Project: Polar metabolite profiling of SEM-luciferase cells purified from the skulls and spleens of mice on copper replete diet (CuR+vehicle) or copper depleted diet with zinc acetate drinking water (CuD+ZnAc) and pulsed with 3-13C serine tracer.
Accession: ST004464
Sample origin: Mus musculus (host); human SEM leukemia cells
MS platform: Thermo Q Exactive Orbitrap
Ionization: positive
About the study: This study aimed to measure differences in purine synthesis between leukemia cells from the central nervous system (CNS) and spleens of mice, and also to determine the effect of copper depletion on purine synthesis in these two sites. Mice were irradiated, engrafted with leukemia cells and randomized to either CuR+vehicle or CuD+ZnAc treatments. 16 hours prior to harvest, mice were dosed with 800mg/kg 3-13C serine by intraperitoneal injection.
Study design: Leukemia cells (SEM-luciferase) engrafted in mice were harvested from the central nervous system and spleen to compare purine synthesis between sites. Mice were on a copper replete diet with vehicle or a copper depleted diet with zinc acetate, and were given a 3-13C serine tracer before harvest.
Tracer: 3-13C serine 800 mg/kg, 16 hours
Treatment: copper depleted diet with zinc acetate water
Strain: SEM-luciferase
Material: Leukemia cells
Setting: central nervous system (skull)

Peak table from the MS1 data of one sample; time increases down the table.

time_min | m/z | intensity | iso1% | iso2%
9.93 | 332.047 | 1.3e5 | - | -
9.93 | 150.127 | 1.2e5 | - | -
9.93 | 266.079 | 1.2e5 | - | -
9.93 | 414.862 | 1.2e5 | - | -
9.93 | 432.255 | 1.1e5 | - | -
9.93 | 102.091 | 1.1e5 | - | -
9.93 | 319.148 | 1.1e5 | - | -
9.93 | 350.289 | 1.0e5 | - | -
9.93 | 420.296 | 1.0e5 | - | -
9.93 | 370.313 | 9.7e4 | - | -
9.93 | 210.183 | 9.1e4 | - | -
9.93 | 183.039 | 8.6e4 | - | -
9.95 | 476.064 | 3.2e5 | - | -
9.95 | 244.027 | 1.3e5 | - | -
9.97 | 203.006 | 7.7e5 | - | -
9.97 | 357.039 | 4.3e5 | - | -
9.97 | 221.014 | 2.9e5 | - | -
9.97 | 300.972 | 2.8e5 | - | -
9.97 | 357.917 | 2.0e5 | - | -
9.97 | 299.958 | 1.8e5 | - | -
9.97 | 401.896 | 1.6e5 | - | -
9.97 | 506.224 | 1.3e5 | - | -
9.97 | 482.085 | 1.2e5 | - | -
9.97 | 419.091 | 1.1e5 | - | -
9.97 | 305.098 | 1.1e5 | - | -
9.97 | 267.076 | 1.1e5 | - | -
9.97 | 165.018 | 1.0e5 | - | -
9.97 | 796.510 | 8.8e4 | - | -
9.97 | 321.938 | 8.6e4 | - | -
9.99 | 338.062 | 6.6e5 | - | -
9.99 | 353.091 | 1.5e5 | - | -
9.99 | 186.112 | 9.6e4 | - | -
9.99 | 123.080 | 9.5e4 | - | -
9.99 | 192.137 | 9.3e4 | - | -
10.01 | 204.006 | 1.3e5 | - | -
10.01 | 112.086 | 1.2e5 | - | -
10.01 | 170.081 | 1.1e5 | - | -
10.01 | 386.143 | 1.0e5 | - | -
10.01 | 118.090 | 1.0e5 | - | -
10.01 | 282.123 | 1.0e5 | - | -
10.03 | 276.146 | 1.3e5 | - | -
10.03 | 300.027 | 1.2e5 | - | -
10.03 | 294.106 | 1.1e5 | - | -
10.03 | 120.044 | 1.1e5 | - | -
10.03 | 382.323 | 9.4e4 | - | -
10.05 | 158.080 | 1.2e5 | - | -
10.06 | 142.947 | 5.8e5 | - | -
10.06 | 233.109 | 3.2e5 | - | -
10.06 | 271.037 | 1.3e5 | - | -
10.06 | 473.236 | 1.2e5 | - | -
10.06 | 650.434 | 9.4e4 | - | -
10.06 | 512.383 | 9.3e4 | - | -
10.06 | 230.170 | 9.1e4 | - | -
10.06 | 144.101 | 8.7e4 | - | -
10.08 | 112.075 | 1.2e5 | - | -
10.08 | 225.067 | 9.5e4 | - | -
10.10 | 208.058 | 9.2e4 | - | -
10.10 | 213.158 | 8.9e4 | - | -
10.12 | 112.050 | 9.8e5 | - | -
10.12 | 207.016 | 1.1e5 | - | -
10.12 | 461.181 | 1.0e5 | - | -
10.12 | 166.097 | 9.1e4 | - | -
10.12 | 224.089 | 8.6e4 | - | -
10.14 | 386.074 | 2.0e5 | - | -
10.14 | 233.145 | 1.9e5 | - | -
10.14 | 245.051 | 1.7e5 | - | -
10.14 | 711.987 | 1.3e5 | - | -
10.14 | 294.072 | 1.2e5 | - | -
10.14 | 189.195 | 1.1e5 | - | -
10.14 | 167.033 | 9.7e4 | - | -
10.14 | 135.080 | 9.4e4 | - | -
10.16 | 588.053 | 6.9e5 | 19 | -
10.16 | 227.052 | 2.4e5 | - | -
10.16 | 277.046 | 1.8e5 | - | -
10.16 | 322.099 | 1.3e5 | - | -
10.16 | 519.227 | 9.2e4 | - | -
10.16 | 214.105 | 8.7e4 | - | -
10.16 | 483.379 | 8.5e4 | - | -
10.18 | 346.025 | 1.0e6 | 9 | -
10.20 | 631.116 | 1.8e5 | - | -
10.20 | 709.483 | 1.2e5 | - | -
10.20 | 499.993 | 1.1e5 | - | -
10.20 | 142.049 | 9.2e4 | - | -
10.22 | 469.021 | 6.3e5 | - | -
10.22 | 347.042 | 5.7e5 | - | -
10.22 | 504.935 | 3.9e5 | - | -
10.22 | 370.115 | 3.4e5 | - | -
10.22 | 650.434 | 1.1e5 | - | -
10.22 | 118.090 | 1.0e5 | - | -
10.22 | 216.193 | 9.9e4 | - | -
10.22 | 353.308 | 9.5e4 | - | -
10.22 | 162.008 | 9.4e4 | - | -
10.22 | 142.141 | 8.9e4 | - | -
10.22 | 185.183 | 8.8e4 | - | -
10.22 | 399.373 | 8.6e4 | - | -
10.22 | 602.909 | 8.4e4 | - | -
10.24 | 393.083 | 3.0e5 | - | -
10.24 | 219.002 | 1.4e5 | - | -
10.24 | 868.110 | 1.1e5 | - | -
10.26 | 309.029 | 2.8e5 | - | -
10.26 | 545.959 | 2.2e5 | - | -
10.26 | 205.080 | 1.8e5 | - | -
10.26 | 321.079 | 1.5e5 | - | -
10.26 | 259.037 | 1.2e5 | - | -
10.26 | 165.113 | 1.1e5 | - | -
10.26 | 433.070 | 1.1e5 | - | -
10.26 | 382.111 | 1.1e5 | - | -
10.26 | 454.093 | 9.7e4 | - | -
10.26 | 388.011 | 9.3e4 | - | -
10.26 | 140.070 | 9.2e4 | - | -
10.26 | 185.164 | 9.2e4 | - | -
10.28 | 305.039 | 1.8e5 | - | -
10.28 | 124.041 | 1.8e5 | - | -
10.28 | 172.096 | 9.2e4 | - | -
10.30 | 210.183 | 1.0e5 | - | -
10.32 | 73.076 | 1.6e5 | - | -
10.33 | 273.030 | 3.2e5 | - | -
10.33 | 156.080 | 1.3e5 | - | -
10.33 | 112.086 | 8.4e4 | - | -
10.35 | 350.055 | 4.7e5 | - | -
10.35 | 164.127 | 1.8e5 | - | -
10.35 | 393.990 | 1.8e5 | - | -
10.35 | 378.084 | 1.7e5 | - | -
10.35 | 313.055 | 1.7e5 | - | -
10.35 | 482.968 | 1.2e5 | - | -
10.35 | 301.042 | 1.2e5 | - | -
10.35 | 313.018 | 1.2e5 | - | -
10.35 | 287.030 | 1.2e5 | - | -
10.35 | 228.119 | 1.0e5 | - | -
10.35 | 282.123 | 9.6e4 | - | -
10.35 | 244.148 | 9.3e4 | - | -
10.35 | 214.142 | 8.4e4 | - | -
10.37 | 210.059 | 4.6e5 | - | -
10.37 | 340.072 | 1.8e5 | - | -
10.37 | 403.063 | 1.7e5 | - | -
10.37 | 268.959 | 1.5e5 | - | -
10.37 | 298.006 | 1.4e5 | - | -
10.37 | 348.039 | 1.3e5 | - | -
10.37 | 665.431 | 1.3e5 | - | -
10.37 | 459.048 | 1.2e5 | - | -
10.37 | 349.071 | 1.2e5 | - | -
10.37 | 154.044 | 1.1e5 | - | -
10.37 | 355.011 | 1.1e5 | - | -
10.37 | 165.018 | 9.8e4 | - | -
10.37 | 267.188 | 9.7e4 | - | -
10.37 | 118.081 | 9.6e4 | - | -
10.39 | 252.987 | 8.2e5 | - | -
10.39 | 165.050 | 3.6e5 | - | -
10.39 | 363.075 | 3.5e5 | - | -
10.39 | 333.031 | 3.3e5 | - | -
10.39 | 303.071 | 2.1e5 | - | -
10.39 | 241.062 | 2.0e5 | - | -
10.39 | 322.063 | 1.5e5 | - | -
10.39 | 156.029 | 1.3e5 | - | -
10.39 | 287.054 | 1.2e5 | - | -
10.39 | 313.040 | 1.2e5 | - | -
10.39 | 123.080 | 1.2e5 | - | -
10.39 | 810.568 | 1.1e5 | - | -
10.39 | 127.050 | 1.1e5 | - | -
10.39 | 346.108 | 9.5e4 | - | -
10.39 | 266.080 | 9.4e4 | - | -
10.39 | 260.178 | 9.0e4 | - | -
10.39 | 89.107 | 9.0e4 | - | -
10.41 | 119.085 | 1.9e5 | - | -
10.41 | 226.053 | 1.2e5 | - | -
10.41 | 304.055 | 1.2e5 | - | -
10.41 | 331.063 | 1.1e5 | - | -
10.41 | 152.034 | 9.4e4 | - | -
10.43 | 231.007 | 6.3e5 | - | -
10.43 | 181.008 | 4.8e5 | - | -
10.43 | 200.040 | 3.4e5 | - | -
10.43 | 365.088 | 1.4e5 | - | -
10.43 | 219.054 | 1.1e5 | - | -
10.43 | 258.053 | 1.1e5 | - | -
10.43 | 366.281 | 9.9e4 | - | -
10.43 | 198.112 | 9.5e4 | - | -
10.43 | 433.306 | 8.3e4 | - | -
10.45 | 319.050 | 2.0e5 | - | -
10.45 | 610.993 | 2.0e5 | - | -
10.45 | 730.031 | 1.2e5 | - | -
10.45 | 234.072 | 1.1e5 | - | -
10.45 | 210.111 | 1.0e5 | - | -
10.45 | 295.142 | 9.9e4 | - | -
10.45 | 299.150 | 9.9e4 | - | -
10.45 | 224.125 | 9.4e4 | - | -
10.47 | 567.029 | 4.6e5 | - | -
10.47 | 365.064 | 3.2e5 | - | -
10.47 | 708.048 | 2.7e5 | - | -
10.49 | 120.044 | 9.7e4 | - | -
10.51 | 89.115 | 1.9e5 | - | -
10.51 | 411.355 | 1.6e5 | - | -
10.53 | 406.992 | 2.7e5 | - | -
10.53 | 759.944 | 2.6e5 | - | -
10.53 | 154.086 | 9.4e4 | - | -
10.55 | 191.065 | 2.8e5 | - | -
10.55 | 156.065 | 1.5e5 | - | -
10.55 | 370.312 | 1.1e5 | - | -
10.55 | 386.143 | 9.6e4 | - | -
10.55 | 796.510 | 9.5e4 | - | -
10.55 | 350.289 | 8.8e4 | - | -
10.57 | 291.120 | 8.2e5 | - | -
10.57 | 553.919 | 3.2e5 | - | -
10.57 | 725.893 | 2.2e5 | - | -
10.57 | 97.027 | 1.5e5 | - | -
10.57 | 194.084 | 1.2e5 | - | -
10.57 | 160.096 | 1.2e5 | - | -
10.57 | 294.106 | 1.2e5 | - | -
10.57 | 328.991 | 1.1e5 | - | -
10.57 | 307.021 | 1.1e5 | - | -
10.57 | 165.113 | 1.0e5 | - | -
10.57 | 261.053 | 1.0e5 | - | -
10.57 | 213.158 | 9.1e4 | - | -
10.59 | 97.028 | 3.4e5 | - | -
10.59 | 648.988 | 2.6e5 | - | -
10.59 | 567.894 | 1.7e5 | - | -
10.59 | 911.977 | 1.3e5 | - | -
10.59 | 381.083 | 1.2e5 | - | -
10.59 | 419.014 | 1.1e5 | - | -
10.59 | 760.946 | 9.9e4 | - | -
10.59 | 893.001 | 9.9e4 | - | -
10.59 | 112.075 | 9.3e4 | - | -
10.59 | 242.207 | 8.3e4 | - | -
10.60 | 546.965 | 9.0e5 | 29 | 15
10.60 | 386.028 | 3.4e5 | - | -
10.60 | 933.948 | 2.7e5 | 42 | -
10.60 | 325.029 | 1.9e5 | - | -
10.60 | 705.972 | 1.7e5 | - | -
10.60 | 545.995 | 1.6e5 | - | -
10.60 | 524.996 | 1.5e5 | - | -
10.60 | 449.979 | 1.0e5 | - | -
10.60 | 178.950 | 9.1e4 | - | -
10.60 | 634.965 | 8.3e4 | - | -
10.62 | 426.966 | 8.7e5 | 12 | -
10.62 | 262.043 | 8.3e5 | - | -
10.62 | 152.056 | 7.3e5 | - | -
10.62 | 670.956 | 5.8e5 | 34 | -
10.62 | 382.059 | 5.4e5 | - | -
10.62 | 746.065 | 2.9e5 | 37 | -
10.62 | 449.993 | 2.5e5 | - | -
10.62 | 649.897 | 2.4e5 | - | -
10.62 | 468.978 | 1.9e5 | - | -
10.62 | 485.986 | 1.6e5 | - | -
10.62 | 430.017 | 1.3e5 | - | -
10.62 | 368.297 | 1.1e5 | - | -
10.62 | 426.068 | 1.1e5 | - | -
10.62 | 545.925 | 9.5e4 | - | -
10.62 | 184.132 | 9.3e4 | - | -
10.62 | 285.196 | 9.0e4 | - | -
10.64 | 303.036 | 2.2e5 | - | -
10.66 | 243.020 | 1.8e5 | - | -
10.66 | 176.037 | 1.0e5 | - | -
10.66 | 104.110 | 1.0e5 | - | -
10.66 | 195.976 | 8.9e4 | - | -
10.68 | 467.976 | 7.2e5 | - | -
10.70 | 391.025 | 7.9e5 | 17 | -
10.70 | 134.044 | 6.1e5 | - | -
10.70 | 370.033 | 1.5e5 | - | -
10.70 | 469.974 | 1.0e5 | - | -
10.70 | 470.085 | 9.0e4 | - | -
10.72 | 177.050 | 9.5e5 | - | -
10.72 | 705.981 | 2.2e5 | - | -
10.72 | 247.088 | 1.8e5 | - | -
10.72 | 538.049 | 1.8e5 | - | -
10.72 | 381.063 | 1.5e5 | - | -
10.72 | 159.039 | 1.5e5 | - | -
10.72 | 160.096 | 1.1e5 | - | -
10.72 | 395.977 | 9.9e4 | - | -
10.74 | 205.116 | 5.1e5 | - | -
10.74 | 199.032 | 4.7e5 | - | -
10.74 | 491.003 | 2.7e5 | - | -
10.74 | 261.029 | 1.7e5 | - | -
10.74 | 353.308 | 1.1e5 | - | -
10.76 | 73.076 | 9.0e4 | - | -
10.76 | 118.081 | 8.4e4 | - | -
10.78 | 118.090 | 1.1e5 | - | -
10.78 | 210.111 | 9.5e4 | - | -
10.80 | 286.239 | 4.5e5 | - | -
10.80 | 463.045 | 1.3e5 | - | -
10.80 | 509.010 | 1.2e5 | - | -
10.80 | 432.362 | 1.2e5 | - | -
10.80 | 234.144 | 1.1e5 | - | -
10.80 | 386.143 | 1.0e5 | - | -
10.80 | 736.510 | 9.5e4 | - | -
10.80 | 213.158 | 9.5e4 | - | -
10.80 | 165.113 | 8.3e4 | - | -
10.82 | 362.103 | 2.2e5 | - | -
10.82 | 484.100 | 1.9e5 | - | -
10.82 | 104.110 | 1.3e5 | - | -
10.82 | 380.318 | 1.1e5 | - | -
10.82 | 436.316 | 1.1e5 | - | -
10.82 | 170.080 | 9.8e4 | - | -
10.82 | 224.125 | 9.0e4 | - | -
10.82 | 492.005 | 8.7e4 | - | -
10.82 | 76.039 | 8.5e4 | - | -
10.86 | 360.097 | 6.1e5 | - | -
10.86 | 307.054 | 3.7e5 | - | -
10.86 | 124.041 | 1.8e5 | - | -
10.86 | 429.363 | 1.4e5 | - | -
10.86 | 537.004 | 1.3e5 | - | -
10.86 | 185.183 | 1.1e5 | - | -
10.86 | 155.081 | 9.0e4 | - | -
10.88 | 302.232 | 3.0e5 | - | -
10.88 | 205.153 | 1.9e5 | - | -
10.88 | 386.073 | 1.7e5 | - | -
10.88 | 243.044 | 1.2e5 | - | -
10.88 | 709.483 | 1.2e5 | - | -
10.88 | 289.238 | 1.1e5 | - | -
10.88 | 243.068 | 8.3e4 | - | -
10.89 | 388.125 | 1.3e5 | - | -
10.89 | 118.090 | 1.0e5 | - | -
10.91 | 431.077 | 1.1e5 | - | -
10.91 | 324.079 | 9.5e4 | - | -
10.91 | 308.058 | 8.5e4 | - | -
10.93 | 744.049 | 2.2e5 | - | -
10.93 | 200.183 | 1.2e5 | - | -
10.93 | 333.044 | 9.2e4 | - | -
10.95 | 618.165 | 5.9e5 | - | -
10.95 | 706.479 | 3.9e5 | - | -
10.95 | 181.008 | 3.2e5 | - | -
10.95 | 198.036 | 2.0e5 | - | -
10.95 | 597.966 | 1.8e5 | - | -
10.95 | 403.063 | 1.3e5 | - | -
10.95 | 89.107 | 1.1e5 | - | -
10.95 | 156.028 | 9.7e4 | - | -
10.95 | 140.070 | 8.6e4 | - | -
10.97 | 305.086 | 6.2e5 | 13 | -
10.97 | 484.247 | 1.7e5 | - | -
10.97 | 752.483 | 1.0e5 | - | -
10.97 | 370.313 | 1.0e5 | - | -
10.97 | 399.372 | 9.8e4 | - | -
10.97 | 477.339 | 8.8e4 | - | -
10.97 | 363.134 | 8.6e4 | - | -
10.99 | 617.789 | 5.7e5 | - | -
10.99 | 617.664 | 2.9e5 | - | -
10.99 | 350.140 | 2.7e5 | - | -
10.99 | 186.999 | 1.8e5 | - | -
11.01 | 706.623 | 1.9e5 | - | -
11.03 | 242.636 | 7.4e5 | 26 | -
11.03 | 617.915 | 7.0e5 | - | -
11.03 | 327.066 | 3.7e5 | - | -
11.03 | 124.041 | 2.1e5 | - | -
11.03 | 290.136 | 2.0e5 | - | -
11.03 | 705.763 | 1.5e5 | - | -
11.03 | 542.082 | 1.1e5 | - | -
11.03 | 263.080 | 1.1e5 | - | -
11.03 | 304.012 | 9.3e4 | - | -
11.05 | 262.132 | 1.3e5 | - | -
11.05 | 162.008 | 1.0e5 | - | -
11.05 | 158.044 | 8.7e4 | - | -
11.07 | 618.291 | 4.0e5 | - | -
11.07 | 284.043 | 2.2e5 | - | -
11.07 | 118.090 | 9.7e4 | - | -
11.07 | 409.055 | 8.7e4 | - | -
11.07 | 112.075 | 8.3e4 | - | -
11.09 | 618.040 | 8.4e5 | - | -
11.09 | 706.193 | 5.6e5 | - | -
11.09 | 466.992 | 5.5e5 | 21 | 13
11.09 | 706.050 | 4.8e5 | - | -
11.09 | 706.336 | 4.7e5 | - | -
11.09 | 705.906 | 4.2e5 | - | -
11.09 | 425.985 | 3.8e5 | - | -
11.09 | 823.398 | 1.4e5 | 105 | -
11.09 | 485.002 | 1.1e5 | - | -
11.09 | 429.062 | 1.1e5 | - | -
11.09 | 295.142 | 9.3e4 | - | -
11.09 | 443.980 | 9.2e4 | - | -
11.11 | 315.068 | 3.3e5 | - | -
11.11 | 618.542 | 1.9e5 | - | -
11.11 | 823.564 | 1.8e5 | 93 | -
11.11 | 560.093 | 1.5e5 | - | -
11.11 | 427.074 | 1.4e5 | - | -
11.11 | 319.050 | 1.4e5 | - | -
11.11 | 73.076 | 9.2e4 | - | -
11.13 | 112.050 | 3.2e5 | - | -
11.13 | 382.111 | 1.2e5 | - | -
11.13 | 249.065 | 1.1e5 | - | -
11.13 | 156.029 | 8.5e4 | - | -
11.15 | 988.492 | 1.2e5 | - | -
11.17 | 618.416 | 3.0e5 | - | -
11.17 | 988.290 | 1.6e5 | - | -
11.17 | 358.351 | 1.1e5 | - | -
11.17 | 142.141 | 8.9e4 | - | -
11.17 | 313.053 | 8.5e4 | - | -
11.19 | 324.045 | 2.0e5 | - | -
11.24 | 255.003 | 1.4e5 | - | -
11.26 | 238.033 | 7.9e5 | - | -
11.26 | 174.997 | 1.6e5 | - | -
11.26 | 988.091 | 1.6e5 | - | -
11.26 | 987.890 | 1.6e5 | - | -
11.26 | 712.118 | 1.5e5 | - | -
11.26 | 211.017 | 1.3e5 | - | -
11.26 | 477.056 | 1.2e5 | - | -
11.26 | 185.164 | 9.8e4 | - | -
11.26 | 344.093 | 8.7e4 | - | -
11.30 | 274.033 | 1.1e5 | - | -
11.30 | 200.040 | 1.1e5 | - | -
11.32 | 182.077 | 6.5e5 | - | -
11.32 | 746.065 | 6.4e5 | 31 | -
11.32 | 235.013 | 1.2e5 | - | -
11.32 | 134.966 | 1.1e5 | - | -
